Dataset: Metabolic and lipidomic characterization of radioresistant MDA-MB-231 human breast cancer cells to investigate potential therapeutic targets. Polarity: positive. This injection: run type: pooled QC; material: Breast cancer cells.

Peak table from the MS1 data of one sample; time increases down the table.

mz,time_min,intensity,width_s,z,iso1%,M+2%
707.0,1.36,1.3e4,1,-,-,-
828.1,1.36,1.2e4,2,-,-,-
822.3,1.36,1.7e4,5,-,-,-
835.8,1.36,1.4e4,3,-,-,-
823.8,1.36,1.3e4,1,-,-,-
706.4,1.37,1.9e4,6,-,-,-
798.8,1.37,1.8e4,6,-,-,-
826.1,1.37,1.7e4,3,-,-,-
579.6,1.37,1.7e4,5,-,-,-
702.3,1.37,1.3e4,2,-,-,-
1032.9,1.37,1.2e4,5,-,-,-
838.1,1.37,1.2e4,2,-,-,-
757.9,1.37,1.7e4,1,-,-,-
842.6,1.37,1.6e4,3,1,64,-
1015.4,1.37,1.6e4,6,-,-,-
831.5,1.37,1.5e4,3,-,-,-
614.2,1.37,1.3e4,2,-,-,-
582.9,1.37,1.1e4,2,-,-,-
820.4,1.37,2.3e4,1,-,-,-
532.5,1.37,1.9e4,1,-,-,-
671.1,1.37,1.8e4,3,-,-,-
639.3,1.37,1.4e4,5,-,-,-
1038.5,1.37,1.4e4,10,-,-,-
826.4,1.37,1.4e4,3,-,-,-
754.4,1.37,1.4e4,3,-,-,-
795.2,1.37,1.3e4,4,-,-,-
576.0,1.37,1.3e4,1,-,-,-
752.4,1.37,1.3e4,6,-,-,-
836.6,1.37,1.2e4,3,-,-,-
830.3,1.37,1.2e4,1,-,-,-
592.4,1.37,2.4e4,1,-,-,-
585.1,1.37,2.4e4,4,-,-,-
748.4,1.37,1.9e4,4,1,43,-
579.6,1.37,1.7e4,2,-,-,-
1058.2,1.37,1.7e4,2,-,-,-
687.2,1.37,1.6e4,3,-,-,-
796.8,1.37,1.6e4,3,-,-,-
754.6,1.37,1.5e4,3,-,-,-
774.2,1.37,1.5e4,5,-,-,-
733.1,1.37,1.5e4,2,-,-,-
